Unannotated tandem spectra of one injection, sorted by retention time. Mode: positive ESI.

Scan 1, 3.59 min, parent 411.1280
Top, above 70% of base peak | 411.1224
High, 30-70% | 347.1095, 393.1182, 393.1709
Mid, 10-30% | 138.0914, 159.0808, 171.1168, 173.0960, 187.0749, 187.1118, 197.0957, 201.0912, 215.1073, 225.1270, 227.1066, 245.0800, 245.1177, 257.1177, 259.0969, 259.1324, 269.0807, 273.1126, 283.0964, 287.0932, 297.1129, 301.1075, 311.1256, 329.1023, 329.1397, 333.1013, 347.1528, 357.1343, 365.1245, 375.1055, 375.1543, 379.1107

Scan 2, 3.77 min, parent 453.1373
Top, above 70% of base peak | 453.1317
Mid, 10-30% | 163.0763, 175.0753, 213.0912, 271.0980, 283.0962, 329.1052, 357.0976, 371.1145, 375.1110, 403.1071, 417.1148, 435.1289, 435.1785
Low, below 10% | 123.0443, 171.0797, 197.0951, 201.0906, 227.1078, 231.1024, 239.1070, 241.1232, 255.1008, 257.0809, 283.1317, 297.1124, 311.0902, 311.1256, 313.1083, 325.1417, 329.1431, 347.1163, 389.1270, 391.1359, 407.1330, 436.1668

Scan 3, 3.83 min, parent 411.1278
Top, above 70% of base peak | 347.1134, 393.1139, 393.1682
High, 30-70% | 161.0594, 163.0759, 173.0968, 197.0958, 213.0914, 215.1074, 227.1067, 229.0865, 231.1024, 241.0865, 241.1226, 255.1018, 269.0822, 273.1128, 283.0980, 287.0916, 287.1272, 301.1083, 301.1427, 305.1031, 315.0872, 319.1206, 329.1031, 329.1402, 333.0999, 357.1338, 361.0976, 365.1262, 375.1070, 375.1480, 379.1094, 379.1499, 394.1537

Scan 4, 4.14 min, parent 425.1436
Top, above 70% of base peak | 425.1417
Mid, 10-30% | 201.0910, 211.1118, 213.0910, 215.1067, 227.1067, 241.0864, 245.1181, 248.1284, 255.1008, 257.1175, 269.1175, 273.1118, 283.0977, 297.1122, 301.1078, 315.1237, 329.1032, 329.1395, 343.1187, 347.1148, 351.1555, 361.1322, 366.1203, 375.1135, 379.1408, 389.1195, 393.1201, 407.1329, 407.1776, 408.1722
Low, below 10% | 173.0968, 185.0960, 189.0910, 365.1280, 389.1675

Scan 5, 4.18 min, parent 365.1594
Top, above 70% of base peak | 365.1646
High, 30-70% | 301.1443, 347.1125, 347.1548
Mid, 10-30% | 157.1013, 159.0804, 171.0805, 171.1169, 173.0963, 183.1170, 185.0963, 187.1115, 199.0754, 199.1115, 213.0924, 213.1272, 215.1073, 227.1066, 229.1229, 231.1025, 241.0864, 241.1224, 255.1017, 255.1374, 257.1173, 259.1335, 273.1147, 283.0969, 287.0934, 287.1304, 301.1085, 319.1187, 319.1565, 329.1402, 333.1054, 333.1436

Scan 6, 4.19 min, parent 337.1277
Top, above 70% of base peak | 337.1317
High, 30-70% | 273.1123, 319.1198
Mid, 10-30% | 133.1011, 145.1014, 157.1011, 159.0807, 159.1170, 161.0964, 171.1167, 173.0954, 175.1114, 185.0958, 187.1120, 189.0909, 199.1115, 203.1056, 213.0915, 213.1276, 217.0863, 217.1213, 227.1061, 229.1221, 231.1003, 231.1381, 245.1161, 255.1015, 255.1381, 273.1482, 277.1132, 291.1267, 301.1090, 301.1448, 305.1118, 305.1484, 319.1527

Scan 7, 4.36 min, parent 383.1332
Top, above 70% of base peak | 383.1275
High, 30-70% | 245.1166, 273.1129, 301.1126, 319.1193, 365.1210
Mid, 10-30% | 157.1012, 161.0968, 173.0963, 175.0757, 185.0963, 201.0912, 203.0706, 203.1068, 215.1069, 217.0866, 227.1072, 229.1230, 231.1015, 241.1222, 259.0961, 277.1083, 287.0924, 287.1286, 291.1251, 301.1440, 305.1042, 305.1387, 319.1549, 323.1143, 333.1000, 337.1284, 347.1125, 347.1503, 365.1652, 366.1599

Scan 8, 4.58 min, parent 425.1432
Top, above 70% of base peak | 425.1391
Mid, 10-30% | 159.0803, 171.1168, 185.0968, 197.0957, 199.1116, 201.0911, 213.0913, 215.1071, 217.0866, 227.1069, 255.1011, 255.1378, 257.1173, 269.1179, 273.1123, 287.0930, 287.1283, 301.1068, 301.1426, 315.1238, 319.1184, 329.1392, 333.1329, 343.1542, 347.1136, 361.1294, 365.1227, 375.1097, 375.1489, 379.1402, 389.1233, 389.1633, 393.1151, 407.1326, 407.1729

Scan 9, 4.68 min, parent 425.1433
Top, above 70% of base peak | 425.1385
Mid, 10-30% | 197.0952, 199.1104, 213.0918, 227.1073, 241.1212, 255.1010, 257.1167, 259.0947, 273.1107, 283.0948, 283.1310, 287.1260, 301.1058, 315.1216, 329.1004, 347.1129, 361.1273, 379.1364, 389.1644, 393.1204, 407.1302
Low, below 10% | 109.0643, 159.0799, 201.0902, 215.1060, 217.0850, 241.0851, 243.1001, 269.1150, 305.1016, 325.1421, 333.1326, 343.1154, 371.1463, 389.1205

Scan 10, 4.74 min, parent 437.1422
Top, above 70% of base peak | 437.1374
Mid, 10-30% | 419.1256
Low, below 10% | 157.1015, 173.0960, 185.0960, 195.1169, 199.1125, 211.1118, 213.0921, 215.1074, 239.1068, 241.1224, 243.1016, 253.1221, 267.1015, 267.1383, 271.1339, 281.1170, 295.1329, 299.1284, 313.1081, 323.1273, 327.1246, 331.1177, 341.1025, 341.1393, 345.1339, 355.1538, 359.1126, 359.1519, 373.1299, 373.1662, 377.1234, 393.1527, 405.1219, 419.1779

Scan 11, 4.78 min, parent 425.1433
Top, above 70% of base peak | 425.1381
Mid, 10-30% | 173.0963, 185.0963, 211.1121, 213.0911, 227.1075, 231.1024, 241.0858, 241.1226, 243.1021, 255.1020, 269.1178, 273.1130, 283.0961, 283.1339, 285.1120, 287.1286, 297.1120, 301.1074, 301.1437, 305.1022, 315.1225, 319.1185, 329.1024, 329.1393, 347.1103, 361.1286, 361.1668, 365.1236, 379.1402, 389.1227, 389.1612, 393.1199, 393.1644, 407.1261, 407.1772

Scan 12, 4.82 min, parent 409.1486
Top, above 70% of base peak | 409.1469
Mid, 10-30% | 199.1118, 215.1073, 239.1068, 253.1219, 257.1172, 285.1114, 313.1068, 317.1389, 331.1188, 345.1317, 363.1435, 391.1344
Low, below 10% | 157.1008, 159.0801, 171.1166, 175.0753, 185.0956, 211.1117, 229.1224, 241.1218, 243.1015, 255.1379, 267.1374, 271.1327, 281.1167, 285.1476, 299.1270, 327.1217, 345.1700, 349.1296, 359.1137, 373.1275, 373.1630, 377.1248, 391.1794

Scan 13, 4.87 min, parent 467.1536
Top, above 70% of base peak | 467.1468
Mid, 10-30% | 311.1281, 449.1431
Low, below 10% | 83.0493, 107.0857, 121.0648, 147.0809, 185.0960, 209.0958, 213.0913, 215.1069, 227.1066, 239.1076, 241.1220, 255.1019, 257.1169, 269.1169, 271.1336, 273.1126, 311.0922, 313.1086, 315.1199, 325.1071, 325.1432, 329.1387, 339.1222, 343.1182, 343.1533, 353.1400, 357.1343, 371.1117, 389.1206, 389.1641, 403.1358, 407.1334, 431.1743

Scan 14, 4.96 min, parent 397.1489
Top, above 70% of base peak | 397.1467
High, 30-70% | 213.0913, 231.1019, 273.1118, 287.1283, 301.1070, 319.1187, 333.1330, 361.1279, 379.1369
Mid, 10-30% | 123.0805, 157.1015, 171.1167, 173.0961, 177.0915, 185.0963, 187.1117, 203.1063, 215.1069, 217.0860, 227.1070, 229.1213, 241.1221, 245.1173, 255.1020, 257.1176, 259.0966, 259.1332, 269.1168, 291.1233, 305.1390, 315.1237, 315.1594, 347.1102, 351.1414, 365.1310

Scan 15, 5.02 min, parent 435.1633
Top, above 70% of base peak | 417.1543
High, 30-70% | 159.0807, 161.0963, 175.0754, 183.0809, 195.1169, 209.0972, 215.1067, 223.1131, 225.1266, 227.1066, 239.1072, 251.1070, 253.1230, 255.1013, 255.1387, 269.1178, 283.1328, 293.1552, 297.1122, 297.1475, 311.1280, 325.1436, 329.1385, 339.1243, 343.1560, 353.1382, 357.1347, 371.1506, 373.1645, 389.1623, 399.1443, 403.1413
Mid, 10-30% | 237.1277, 343.1172, 371.1106

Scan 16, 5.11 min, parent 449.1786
Top, above 70% of base peak | 431.1292, 431.1796
High, 30-70% | 105.0699, 149.0604, 161.0596, 173.0965, 195.1167, 201.0911, 211.1117, 213.0903, 215.1073, 223.1117, 265.1214, 269.1182, 283.1329, 293.1166, 297.1136, 299.1284, 307.1331, 311.1271, 315.1238, 325.1424, 339.1229, 339.1605, 343.1550, 367.1530, 371.1109, 371.1506, 385.1667, 387.1847, 389.1216, 399.1472, 403.1395, 405.1509, 417.1129, 417.1597

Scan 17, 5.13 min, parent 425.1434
Top, above 70% of base peak | 273.1126, 283.1323, 301.1069, 301.1440, 347.1128, 407.1247
High, 30-70% | 105.0700, 173.0962, 199.1118, 213.0913, 215.1067, 227.1066, 231.1010, 241.1226, 255.1377, 269.0812, 269.1169, 283.0961, 287.0918, 287.1279, 297.1121, 311.1278, 315.1224, 329.1014, 329.1387, 333.1346, 343.1182, 343.1541, 347.1507, 357.1340, 361.1292, 361.1653, 365.1242, 389.1598, 393.1200, 407.1749

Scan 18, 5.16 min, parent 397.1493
Top, above 70% of base peak | 397.1464
High, 30-70% | 231.1022, 245.1177, 255.1012, 273.1125, 301.1072, 319.1181, 333.1342, 379.1375
Mid, 10-30% | 119.0858, 173.0963, 187.1118, 189.0912, 199.1112, 201.0914, 203.1068, 213.0911, 213.1278, 215.1068, 227.1061, 229.1219, 241.0859, 241.1228, 259.0973, 259.1329, 269.1168, 287.1276, 291.1234, 301.1446, 305.1389, 315.1221, 315.1586, 347.1125, 351.1447, 361.1276, 361.1660

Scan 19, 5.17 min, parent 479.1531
Top, above 70% of base peak | 479.1517
Mid, 10-30% | 461.1398
Low, below 10% | 95.0493, 109.0648, 125.0593, 135.0798, 143.0857, 157.1026, 163.0761, 173.0599, 173.0952, 181.0853, 187.1108, 205.0853, 223.1130, 225.0923, 239.1068, 249.1265, 253.0863, 279.1013, 281.1192, 295.0990, 295.1342, 311.1276, 323.1274, 337.1455, 341.1400, 341.1761, 353.1353, 373.1660, 401.1198, 417.1459, 429.1147, 433.1452, 447.1263, 461.1907

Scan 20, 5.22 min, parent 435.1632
Top, above 70% of base peak | 435.1697
Mid, 10-30% | 417.1517
Low, below 10% | 109.0646, 175.0751, 187.0746, 195.1175, 197.0972, 199.1119, 209.0961, 221.1328, 223.1132, 225.1282, 241.1231, 255.1015, 265.1223, 267.1377, 269.1180, 279.1013, 283.1336, 293.1179, 311.1275, 325.1421, 327.1583, 329.1387, 339.1226, 343.1195, 343.1570, 353.1392, 357.1331, 371.1497, 371.1890, 373.1630, 394.1522, 399.1431, 399.1837, 403.1419

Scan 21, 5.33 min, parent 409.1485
Top, above 70% of base peak | 409.1464
Mid, 10-30% | 239.1071, 257.1175, 271.1326, 285.1124, 299.1276, 303.1230, 313.1436, 345.1321, 345.1707, 363.1435, 373.1648, 377.1201, 391.1353, 391.1785
Low, below 10% | 159.0803, 171.1167, 173.0963, 201.0913, 211.1121, 215.1071, 225.0912, 227.1065, 229.1224, 243.1009, 253.1221, 255.1377, 271.0962, 285.1476, 289.1071, 303.1588, 313.1064, 317.1031, 327.1223, 331.1174, 331.1549

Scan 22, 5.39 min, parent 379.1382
Top, above 70% of base peak | 379.1364
Mid, 10-30% | 199.1118, 213.0906, 241.1223, 273.1123, 287.1284, 301.1438, 315.1231, 315.1590, 333.1338, 343.1544, 361.1235, 361.1674
Low, below 10% | 145.1015, 157.1010, 171.1167, 173.0963, 189.0908, 213.1269, 215.1069, 227.1073, 229.1229, 241.0866, 255.1018, 255.1385, 259.0969, 259.1337, 269.1173, 269.1517, 273.1468, 283.0965, 297.1481, 301.1073, 329.1393, 333.1709, 347.1134

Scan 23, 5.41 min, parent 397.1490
Top, above 70% of base peak | 397.1443
High, 30-70% | 231.1015, 273.1125, 301.1069, 333.1331
Mid, 10-30% | 157.1012, 159.1168, 173.0962, 185.0961, 187.1117, 201.0903, 213.0925, 215.1062, 227.1072, 241.1228, 245.1179, 255.1011, 259.0960, 259.1330, 269.1177, 273.1481, 283.1330, 287.1287, 291.1227, 301.1431, 305.1387, 315.1221, 319.1183, 333.1700, 337.1291, 347.1121, 351.1440, 361.1673, 365.1230, 379.1386, 379.1824

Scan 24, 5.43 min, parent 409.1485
Top, above 70% of base peak | 409.1456
Mid, 10-30% | 257.1172, 271.1316, 285.1112, 303.1219, 313.1061, 317.1382, 331.1164, 345.1336, 345.1697, 349.1279, 391.1325
Low, below 10% | 197.0958, 199.1111, 211.1115, 213.0901, 215.1060, 229.1216, 239.1064, 241.1218, 243.1003, 243.1371, 253.1225, 267.1024, 267.1364, 271.0978, 285.1477, 299.1260, 313.1418, 327.1213, 327.1580, 331.1541, 363.1444, 373.1635, 377.1225, 391.1829

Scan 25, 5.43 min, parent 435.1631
Top, above 70% of base peak | 435.1681
Mid, 10-30% | 417.1529
Low, below 10% | 105.0702, 135.0804, 161.0962, 201.0912, 211.1118, 227.1075, 239.1068, 241.1226, 251.1078, 253.1208, 265.1209, 269.1176, 271.1333, 283.1321, 297.1482, 301.1433, 311.1276, 311.1630, 315.1234, 325.1068, 329.1380, 339.1241, 339.1583, 343.1172, 353.1371, 353.1745, 357.1330, 371.1487, 373.1632, 375.1420, 389.1587, 391.1765, 399.1443, 403.1401

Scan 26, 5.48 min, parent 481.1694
Top, above 70% of base peak | 481.1675
Mid, 10-30% | 89.0597, 385.1270
Low, below 10% | 107.0856, 109.0647, 119.0852, 133.0858, 159.0807, 177.0903, 189.0919, 197.0975, 205.0852, 211.1124, 215.1079, 225.1266, 241.0851, 255.1013, 269.1177, 281.1159, 283.1330, 297.1123, 311.1279, 325.1766, 339.1242, 343.1559, 353.1409, 357.1703, 361.1288, 367.1152, 371.1499, 403.1383, 417.1518, 431.1274, 445.1899, 449.1456, 463.1616

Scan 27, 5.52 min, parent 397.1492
Top, above 70% of base peak | 397.1457
High, 30-70% | 245.1169, 273.1132, 319.1177, 379.1355
Mid, 10-30% | 157.1011, 161.0960, 173.0962, 175.0751, 177.0913, 185.0962, 189.0913, 199.1118, 203.1071, 213.0914, 217.0854, 217.1228, 227.1069, 229.1220, 231.1004, 241.1222, 255.1380, 259.0956, 259.1335, 273.1481, 287.0914, 287.1279, 291.1217, 301.1068, 315.1222, 315.1597, 319.1553, 333.1337, 333.1717, 337.1281, 379.1767

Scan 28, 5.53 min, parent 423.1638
Top, above 70% of base peak | 423.1685
Mid, 10-30% | 199.1117, 211.1117, 229.1223, 239.1067, 253.1218, 271.1342, 281.1172, 299.1271, 317.1393, 327.1230, 341.1380, 345.1340, 359.1501, 377.1593, 387.1436, 391.1380, 405.1520
Low, below 10% | 109.0647, 147.0806, 169.1016, 213.0909, 215.1068, 225.1271, 241.1219, 255.1377, 257.1181, 267.1014, 267.1376, 273.1121, 285.1133, 313.1441, 331.1198, 331.1539, 363.1455, 369.1702

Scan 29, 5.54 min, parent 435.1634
Top, above 70% of base peak | 435.1685
Mid, 10-30% | 417.1508
Low, below 10% | 119.0856, 131.0852, 159.1162, 161.0964, 173.0957, 175.0749, 195.1169, 213.0904, 223.1126, 253.1222, 255.1389, 267.1391, 269.1183, 283.1328, 285.1487, 297.1135, 297.1476, 311.1283, 311.1639, 315.1232, 325.1440, 329.1382, 329.1736, 339.1237, 339.1594, 357.1349, 361.1265, 371.1485, 371.1856, 373.1620, 375.1443, 389.1595, 399.1407, 403.1405

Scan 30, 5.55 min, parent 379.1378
Top, above 70% of base peak | 379.1365
Mid, 10-30% | 227.1071, 241.1218, 255.1375, 283.1328, 287.1288, 301.1439, 315.1228, 315.1591, 333.1336, 361.1262, 361.1644
Low, below 10% | 171.1171, 183.1167, 185.0965, 185.1326, 187.1119, 189.0913, 199.1105, 213.1278, 227.1432, 229.1223, 245.1171, 255.1028, 259.1339, 269.1201, 269.1531, 273.1139, 273.1471, 297.1484, 301.1076, 329.1392, 333.1705, 343.1544, 347.1118, 347.1533

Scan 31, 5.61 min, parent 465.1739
Top, above 70% of base peak | 465.1808
Mid, 10-30% | 447.1638
Low, below 10% | 83.0493, 109.0650, 121.0649, 187.0761, 189.0908, 199.1114, 241.1223, 255.1382, 265.1207, 267.1022, 267.1380, 283.1326, 285.1123, 295.1325, 299.1282, 309.1129, 309.1476, 313.1441, 327.1227, 341.1390, 351.1223, 351.1603, 355.1153, 359.1488, 369.1337, 373.1284, 387.1018, 387.1447, 387.1855, 401.2016, 403.1718, 405.1595, 429.1492, 433.1519

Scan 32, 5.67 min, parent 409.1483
Top, above 70% of base peak | 409.1442
Mid, 10-30% | 253.1233, 257.1172, 271.1311, 299.1262, 303.1209, 313.1412, 331.1524, 345.1348, 345.1694, 391.1311, 391.1812
Low, below 10% | 109.0645, 157.1006, 159.0797, 197.0951, 201.0896, 211.1107, 213.1264, 225.1261, 227.1058, 229.1216, 231.1005, 243.1002, 255.1351, 271.0952, 285.1108, 285.1464, 289.1053, 327.1569, 331.1213, 349.1260, 359.1479, 363.1400, 373.1678, 377.1206

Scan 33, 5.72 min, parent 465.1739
Top, above 70% of base peak | 465.1798
Mid, 10-30% | 447.1627
Low, below 10% | 97.0649, 109.0646, 147.0807, 149.0965, 173.0965, 179.0701, 189.0911, 223.1128, 229.0853, 229.1227, 255.1384, 267.1024, 267.1378, 269.1177, 271.0988, 281.1177, 281.1521, 285.1500, 299.1267, 313.1443, 323.1278, 323.1632, 327.1234, 351.1201, 355.1164, 369.1340, 369.1731, 383.1490, 387.1450, 401.1604, 415.1387, 419.1706, 421.1870, 433.1497

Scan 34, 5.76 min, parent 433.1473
Top, above 70% of base peak | 415.1795
High, 30-70% | 133.1014, 159.0803, 173.0957, 181.0855, 195.1167, 209.1332, 223.1125, 239.1073, 243.1386, 253.1223, 255.1389, 269.1177, 281.1153, 281.1536, 295.0959, 295.1300, 309.1473, 313.1078, 313.1433, 327.1602, 337.1425, 341.1738, 355.1559, 369.1304, 369.1710, 387.1795, 389.1573, 397.1684, 401.1618, 415.1285
Mid, 10-30% | 119.0853, 131.0857, 135.0802, 177.0907, 213.0905

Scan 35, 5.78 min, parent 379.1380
Top, above 70% of base peak | 379.1363
High, 30-70% | 361.1656
Mid, 10-30% | 157.1012, 159.0802, 171.1166, 183.1166, 199.1115, 211.1129, 213.0914, 213.1271, 227.1080, 231.1014, 241.1225, 255.1380, 269.1179, 269.1533, 273.1117, 273.1483, 283.1329, 287.1283, 297.1493, 301.1079, 301.1433, 315.1224, 315.1593, 319.1185, 333.1331, 333.1701, 343.1543, 361.1238
Low, below 10% | 159.1170, 185.0965, 187.1114, 255.1018, 259.1327, 319.1555

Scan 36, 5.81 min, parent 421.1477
Top, above 70% of base peak | 421.1465
Mid, 10-30% | 403.1804
Low, below 10% | 147.0805, 153.0547, 185.0962, 195.1173, 211.1118, 223.1124, 227.1065, 243.1007, 243.1384, 253.1227, 255.1008, 255.1382, 269.1176, 269.1532, 279.1382, 297.1129, 297.1485, 301.1429, 311.1278, 311.1639, 315.1587, 325.1432, 329.1391, 339.1588, 343.1541, 357.1332, 357.1714, 361.1263, 361.1660, 371.1515, 375.1432, 385.1654, 389.1239, 403.1366

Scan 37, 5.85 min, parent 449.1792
Top, above 70% of base peak | 371.1498, 417.1534, 431.1697
High, 30-70% | 83.0493, 109.0650, 157.1015, 159.0807, 163.0749, 183.1171, 189.0909, 195.1165, 213.0915, 229.1225, 237.1271, 251.1057, 255.1020, 265.1227, 269.1179, 283.1338, 293.1205, 297.1472, 307.1326, 311.1286, 325.1429, 325.1796, 339.1237, 339.1601, 343.1540, 353.1385, 353.1760, 357.1328, 367.1519, 385.1640, 387.1815, 403.1772, 413.1555

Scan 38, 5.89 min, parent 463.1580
Top, above 70% of base peak | 385.1651, 445.1466, 445.1951
High, 30-70% | 83.0491, 107.0861, 135.0806, 159.0806, 163.0759, 175.0748, 187.0750, 199.1114, 201.0914, 211.1133, 213.1271, 225.0905, 243.1419, 253.1239, 255.1013, 269.1180, 283.1332, 293.1524, 295.1685, 297.1151, 321.1467, 325.1072, 325.1438, 327.1599, 339.1597, 353.1752, 357.1329, 357.1694, 399.1843, 401.1541, 401.1993, 427.1733, 431.1309

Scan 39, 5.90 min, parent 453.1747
Top, above 70% of base peak | 453.1798
Mid, 10-30% | 185.0964, 225.1283, 243.1009, 253.1229, 255.1012, 283.0962, 285.1482, 297.1122, 325.1436, 329.1376, 339.1208, 343.1538, 347.1494, 357.1336, 375.1444, 385.1288, 389.1590, 403.1396, 421.1524, 435.1606
Low, below 10% | 119.0854, 197.0957, 227.1068, 241.1235, 283.1326, 287.1283, 301.1078, 301.1441, 311.1277, 313.1430, 315.1229, 357.1712, 361.1663, 371.1892, 417.1485

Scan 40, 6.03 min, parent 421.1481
Top, above 70% of base peak | 421.1459
Mid, 10-30% | 343.1552, 403.1781
Low, below 10% | 109.0649, 157.1007, 171.1165, 173.0960, 195.1170, 199.1118, 209.1329, 211.1119, 213.1276, 215.1076, 225.1278, 227.1067, 237.1275, 241.1220, 255.1014, 255.1395, 269.1170, 283.1325, 297.1122, 297.1491, 301.1440, 307.1330, 315.1601, 325.1429, 329.1381, 339.1582, 343.1165, 357.1697, 361.1285, 375.1821, 385.1642, 389.1202, 403.1358

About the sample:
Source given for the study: environmental samples
Mass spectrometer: Q Exactive
Method: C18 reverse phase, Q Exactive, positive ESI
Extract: solid phase extraction (PPL), methanol
Setting: Station M
Material: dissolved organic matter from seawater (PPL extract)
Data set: Lab ETNP 2017 and 2018
Keywords: DOM, marine metabolomes
Repository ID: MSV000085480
